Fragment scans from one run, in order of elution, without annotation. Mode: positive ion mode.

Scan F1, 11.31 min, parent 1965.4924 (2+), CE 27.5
<pre>
786.6027 100
808.5837 60
625.5167 28
787.6063 27
749.5168 26
809.5921 21
626.5256 21
1879.3654 19
2686.9551 18
3330.9792 18
3242.8621 18
752.6495 14
676.4056 14
551.2827 12
402.6025 12
371.2803 11
399.1171 11
</pre>

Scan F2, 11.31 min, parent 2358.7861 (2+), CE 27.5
<pre>
786.6019 100
808.5833 44
809.5947 32
749.5140 29
625.5187 26
3248.7527 25
787.6091 24
4252.8291 24
626.5250 23
1188.7548 22
791.5862 22
1675.5798 20
615.6378 19
825.4240 18
570.2229 16
</pre>

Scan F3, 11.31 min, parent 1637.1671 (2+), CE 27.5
<pre>
808.5846 100
625.5178 95
749.5114 70
809.5972 37
626.5219 36
750.5179 33
603.5374 24
508.4724 11
786.7500 11
1545.7826 11
690.7521 9
363.9901 9
457.6736 9
663.1683 9
496.6215 8
231.5582 7
</pre>

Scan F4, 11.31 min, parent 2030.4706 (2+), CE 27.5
<pre>
808.5840 100
625.5184 62
749.5131 52
809.5905 38
626.5201 25
750.5173 22
603.5387 18
810.5903 8
3230.9932 8
604.5452 8
3885.8953 8
3374.9092 7
1362.0881 6
1452.3046 6
649.5070 6
687.4656 6
1007.9785 5
708.0782 5
453.5133 5
429.0522 5
437.3107 5
486.6516 5
</pre>

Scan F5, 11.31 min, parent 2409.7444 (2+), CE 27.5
<pre>
808.5817 100
749.5110 51
809.5884 46
625.5192 42
4004.1372 24
1594.2097 23
2712.1008 22
874.0298 19
1167.5032 19
750.5077 19
1129.0114 18
404.5059 18
603.5367 18
749.0983 17
368.9166 16
</pre>

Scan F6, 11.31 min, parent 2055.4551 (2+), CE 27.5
<pre>
808.5856 100
625.5187 64
749.5111 57
809.5891 26
626.5215 16
3950.8562 12
1594.1862 12
2549.0107 10
3520.7144 10
1417.9574 10
1775.4615 9
750.5166 9
912.3295 9
1262.0067 9
603.5422 8
988.2587 8
527.2571 7
386.3103 7
</pre>

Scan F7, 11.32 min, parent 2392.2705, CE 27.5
<pre>
625.5182 100
808.5889 83
749.5152 63
809.5929 42
750.5146 39
1051.0946 35
1395.4360 30
1064.8225 30
184.0729 28
563.1113 27
527.7058 25
440.0194 22
358.8089 21
255.2514 20
</pre>

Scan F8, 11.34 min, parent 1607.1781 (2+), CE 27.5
<pre>
808.5861 100
625.5189 90
749.5121 74
809.5895 49
626.5221 39
750.5164 31
649.5214 30
603.5416 28
773.5117 27
650.5244 23
832.5902 23
833.5967 15
808.7227 13
604.5397 12
1401.7173 10
798.8225 9
392.9272 7
350.7166 6
387.1041 6
229.7940 6
</pre>

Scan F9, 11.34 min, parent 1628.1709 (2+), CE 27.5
<pre>
808.5847 100
625.5181 81
749.5115 66
809.5876 23
603.5383 17
626.5232 16
750.5157 9
1594.1788 6
1596.1827 5
510.3828 4
604.5447 4
510.2829 3
1673.7720 3
1426.3503 3
555.2946 3
556.5861 2
244.7377 2
</pre>

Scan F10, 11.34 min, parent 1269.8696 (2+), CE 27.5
<pre>
808.5848 100
625.5180 91
749.5121 70
809.5837 33
626.5214 18
603.5374 17
750.5173 13
2170.8833 5
2104.9277 5
1812.2708 5
1489.1704 4
604.5428 4
197.6585 3
397.5326 3
333.2430 3
209.6435 2
204.2142 2
</pre>

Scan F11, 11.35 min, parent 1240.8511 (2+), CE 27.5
<pre>
625.5216 100
749.5129 77
808.5777 65
502.3313 58
840.5167 55
809.5946 35
1378.9662 34
855.7216 29
739.6086 28
331.5467 25
373.4062 25
330.6016 23
254.2797 22
193.6406 20
173.4713 17
170.0322 17
</pre>

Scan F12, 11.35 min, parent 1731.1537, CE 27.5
<pre>
625.5204 100
808.5791 80
749.5102 73
146.9820 53
809.5895 37
626.5242 33
750.5152 31
603.5402 27
1083.1776 17
604.5409 16
1164.7111 15
1599.2322 14
1481.6262 13
1211.1421 13
502.3299 11
198.0886 11
226.8641 11
263.5660 10
159.7475 8
220.1711 8
</pre>

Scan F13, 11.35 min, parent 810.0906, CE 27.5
<pre>
146.9823 100
184.0739 74
626.5219 43
86.0967 31
604.5400 16
750.5146 10
625.5199 6
147.9856 5
87.0999 4
81.0702 3
95.0858 3
188.0090 3
627.5247 2
109.1015 2
603.5358 2
465.2385 2
</pre>

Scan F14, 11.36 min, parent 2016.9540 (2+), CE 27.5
<pre>
808.5884 100
625.5182 66
749.5092 55
809.5916 44
626.5233 18
750.5196 18
603.5368 13
3799.5977 12
604.5351 10
591.5461 8
356.6357 8
</pre>

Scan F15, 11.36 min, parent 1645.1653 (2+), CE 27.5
<pre>
625.5167 100
808.5819 94
749.5114 81
626.5276 41
809.5841 34
750.5143 29
1663.5642 17
1237.4126 16
1293.2083 16
1101.6852 16
603.5339 16
288.9401 11
346.0651 11
</pre>

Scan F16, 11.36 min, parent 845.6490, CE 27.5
<pre>
184.0737 100
91.9501 75
507.9131 17
507.8404 13
633.0277 13
777.3799 12
231.9467 12
708.5802 11
181.8369 10
141.1041 9
93.9485 9
</pre>

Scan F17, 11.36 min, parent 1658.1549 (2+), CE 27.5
<pre>
808.5827 100
625.5158 83
749.5150 60
809.5970 45
626.5231 27
2618.7571 22
512.7985 18
1513.7683 17
298.9631 12
</pre>

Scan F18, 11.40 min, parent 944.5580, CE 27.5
<pre>
146.9823 100
625.5187 96
749.5113 44
808.5812 39
603.5351 29
86.0969 29
91.9533 15
465.2359 6
294.3489 5
272.7031 5
247.2619 5
372.7829 5
709.6226 5
119.1593 5
170.1669 5
89.0504 5
</pre>

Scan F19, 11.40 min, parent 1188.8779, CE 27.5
<pre>
91.9527 100
146.9820 73
625.5155 59
599.5012 35
86.0967 26
808.5774 24
1053.0892 21
949.7004 19
732.2807 18
603.5311 16
113.9955 15
</pre>

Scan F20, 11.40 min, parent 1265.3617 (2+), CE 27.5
<pre>
808.5803 100
625.5184 96
749.5075 79
626.5267 54
809.5930 39
750.5137 26
848.1461 24
1501.2368 23
1019.7607 22
1064.6067 22
427.1544 20
698.1923 19
256.9383 16
295.0413 14
</pre>

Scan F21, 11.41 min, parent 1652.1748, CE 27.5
<pre>
184.0735 100
625.5182 56
749.5115 50
808.5823 38
146.9814 32
307.5721 16
405.5564 16
229.3595 14
379.3685 13
229.8430 13
200.7246 13
243.5652 13
126.4460 8
</pre>

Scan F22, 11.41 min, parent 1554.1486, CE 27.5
<pre>
184.0740 100
1279.5808 7
146.9820 6
1526.5260 6
645.5329 5
185.0774 4
215.5826 4
262.5479 4
159.8726 3
163.4491 3
116.6093 3
122.9655 3
</pre>

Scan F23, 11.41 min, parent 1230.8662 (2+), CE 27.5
<pre>
808.5831 100
625.5191 75
749.5170 64
603.5362 40
626.5224 28
809.6031 27
750.5186 16
1295.3099 16
1053.7616 16
803.9852 15
570.7798 15
291.3665 12
232.6423 10
211.0939 10
171.0072 8
174.0578 8
</pre>

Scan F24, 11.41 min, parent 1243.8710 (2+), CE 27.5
<pre>
625.5133 100
808.5829 99
749.5120 56
809.5911 30
1158.3228 29
603.5386 28
1093.0653 26
1532.4399 24
1765.0144 24
439.4278 21
502.6617 21
510.4904 21
535.1703 20
367.3135 16
206.9430 16
</pre>

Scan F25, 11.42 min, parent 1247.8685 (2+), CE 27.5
<pre>
625.5216 100
749.5172 67
808.5920 64
649.5187 39
626.5162 29
2079.4812 28
508.0891 28
773.5134 26
809.5981 23
700.7339 22
275.1680 16
258.5753 13
</pre>

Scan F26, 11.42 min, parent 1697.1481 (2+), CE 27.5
<pre>
808.5819 100
625.5199 67
749.5148 60
809.5916 55
750.5211 42
1324.7439 29
626.5242 25
936.2339 22
827.2928 20
1100.1135 20
345.3089 17
270.6476 16
</pre>

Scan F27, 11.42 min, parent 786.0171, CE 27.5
<pre>
184.0741 100
86.0967 4
</pre>

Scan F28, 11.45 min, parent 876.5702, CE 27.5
<pre>
146.9823 100
625.5185 86
749.5105 42
86.0967 34
808.5856 29
603.5368 27
465.2391 4
95.0857 3
808.4436 2
</pre>

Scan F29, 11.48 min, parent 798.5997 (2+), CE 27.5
<pre>
184.0739 100
798.6087 2
124.9999 2
</pre>

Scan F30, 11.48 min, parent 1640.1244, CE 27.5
<pre>
625.5240 100
146.9820 74
749.5193 46
603.5394 44
808.5905 42
1203.1658 37
1187.3472 36
535.9305 34
819.4079 34
430.8514 27
403.9714 25
214.8666 23
198.0880 23
164.5209 19
133.5764 18
139.9030 18
</pre>

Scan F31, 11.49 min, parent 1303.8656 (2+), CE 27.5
<pre>
808.5841 100
625.5230 67
749.5141 48
750.5182 40
2040.5427 25
1520.9247 24
2138.8491 24
809.5891 22
1927.0265 19
1292.5159 19
338.5309 17
339.7395 17
541.4984 17
670.9959 16
295.8851 14
256.8100 14
</pre>

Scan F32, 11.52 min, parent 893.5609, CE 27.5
<pre>
625.5200 100
146.9823 100
86.0967 54
749.5145 43
808.5906 39
603.5330 27
91.9498 25
91.9555 13
740.7619 9
240.1103 9
91.9938 8
330.9633 7
472.4503 7
</pre>

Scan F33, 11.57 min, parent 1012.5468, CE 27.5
<pre>
625.5189 100
146.9820 69
808.5898 69
749.5156 56
91.9497 34
603.5376 23
86.0967 22
205.0992 14
898.3616 14
683.8562 13
91.9549 13
169.0945 12
189.1785 12
530.9653 11
71.0355 9
</pre>

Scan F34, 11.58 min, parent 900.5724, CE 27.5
<pre>
649.5168 100
146.9822 59
91.9514 53
86.0968 36
773.5088 26
832.5834 18
654.8650 16
123.8967 15
341.3049 15
322.9500 14
86.1017 13
335.7255 13
599.2505 13
275.9841 12
298.9936 11
</pre>

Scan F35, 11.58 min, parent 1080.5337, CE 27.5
<pre>
808.5909 100
625.5194 96
91.9499 93
146.9821 78
749.5068 53
603.5354 48
86.0967 37
877.2607 24
973.4207 22
387.9493 22
487.0381 19
</pre>

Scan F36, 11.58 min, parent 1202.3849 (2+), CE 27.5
<pre>
808.5827 100
625.5182 100
749.5134 58
809.5896 45
750.5134 39
626.5233 32
810.5868 24
603.5358 23
1355.6094 21
322.2034 16
252.4724 16
320.3888 15
272.6277 15
248.3611 13
</pre>

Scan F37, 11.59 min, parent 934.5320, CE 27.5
<pre>
146.9825 100
625.5147 83
91.9539 74
91.9478 49
749.5063 29
808.5868 27
767.3883 25
239.0250 22
</pre>

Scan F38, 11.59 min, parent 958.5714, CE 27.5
<pre>
146.9822 100
91.9519 85
625.5220 73
282.8545 37
749.5093 32
862.0547 32
86.0967 32
850.2887 30
</pre>

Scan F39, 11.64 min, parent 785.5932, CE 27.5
<pre>
184.0740 100
185.0786 9
91.9541 6
86.0968 5
91.9481 3
303.9487 2
</pre>

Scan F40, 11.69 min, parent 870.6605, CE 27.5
<pre>
184.0737 100
91.9491 22
687.5349 18
91.9550 16
660.9598 12
750.5369 11
867.7443 11
302.1806 10
</pre>

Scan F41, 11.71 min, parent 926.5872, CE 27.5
<pre>
675.5345 100
146.9823 40
799.5286 32
86.0968 26
858.5987 14
653.5543 13
75.0591 5
91.9537 4
515.2549 4
</pre>

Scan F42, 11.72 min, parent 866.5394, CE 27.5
<pre>
146.9825 100
625.5176 95
91.9541 59
86.0966 42
184.0749 35
91.9481 32
342.7316 28
588.4830 28
749.5077 28
488.1259 27
326.1946 25
502.4673 25
146.8416 22
</pre>

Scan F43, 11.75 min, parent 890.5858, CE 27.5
<pre>
91.9499 100
146.9824 66
86.0968 42
625.5140 35
494.7034 24
89.9395 22
173.1402 21
118.0610 21
270.7081 20
</pre>

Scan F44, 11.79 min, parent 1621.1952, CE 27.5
<pre>
146.9819 100
652.5410 82
625.5193 76
651.5382 69
834.6139 55
626.5214 52
749.5081 45
775.5410 45
809.6010 40
808.5833 40
675.5391 38
1438.8342 35
835.6125 32
184.0740 27
222.2265 26
356.3271 25
198.0893 24
355.8899 23
330.4612 23
217.9844 20
208.4850 19
137.1328 16
112.3838 16
115.8159 14
132.4375 14
</pre>

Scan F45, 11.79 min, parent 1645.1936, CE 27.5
<pre>
675.5370 100
146.9819 90
676.5364 72
651.5417 60
625.5248 52
749.5148 36
808.5875 35
799.5305 33
785.6616 32
858.6039 31
1134.1913 31
277.2502 21
148.4740 19
139.8223 16
</pre>

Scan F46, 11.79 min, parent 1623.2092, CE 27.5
<pre>
184.0741 100
146.9814 12
807.0208 9
597.9045 8
386.5998 7
353.5055 7
185.0760 6
214.6473 6
189.5254 5
</pre>

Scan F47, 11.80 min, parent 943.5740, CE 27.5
<pre>
675.5308 100
146.9823 42
86.0970 26
91.9549 25
91.9491 25
799.5231 24
936.8115 15
858.5969 14
795.6187 14
754.6803 13
609.9421 12
528.7905 12
136.1503 11
207.9043 11
182.2126 11
137.9222 11
151.1948 10
219.9981 10
108.8494 10
</pre>

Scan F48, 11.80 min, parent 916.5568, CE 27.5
<pre>
675.5312 100
146.9820 92
651.5355 67
91.9511 49
86.0966 40
775.5219 32
799.5139 28
834.5974 24
858.5948 22
472.1016 13
784.0613 12
104.0976 11
155.0793 11
</pre>

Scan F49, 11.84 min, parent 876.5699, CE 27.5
<pre>
625.5182 100
146.9823 98
86.0967 39
749.5156 38
808.5887 31
603.5406 25
91.9535 21
277.0421 6
642.7854 6
188.9402 6
538.2584 5
155.1378 5
134.1019 5
60.9412 5
83.0857 5
</pre>

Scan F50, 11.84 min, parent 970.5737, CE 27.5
<pre>
651.5323 100
146.9819 75
775.5270 33
86.0965 30
834.5953 26
91.9493 22
629.5507 19
91.9554 13
234.1877 8
657.8529 8
425.3469 8
696.0803 7
436.8488 7
225.0618 7
208.9432 6
84.0978 6
</pre>

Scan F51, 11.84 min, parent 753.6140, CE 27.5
<pre>
184.0740 100
91.9493 11
91.9557 4
524.2974 3
</pre>

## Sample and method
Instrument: Thermo Q Exactive Orbitrap
Sample: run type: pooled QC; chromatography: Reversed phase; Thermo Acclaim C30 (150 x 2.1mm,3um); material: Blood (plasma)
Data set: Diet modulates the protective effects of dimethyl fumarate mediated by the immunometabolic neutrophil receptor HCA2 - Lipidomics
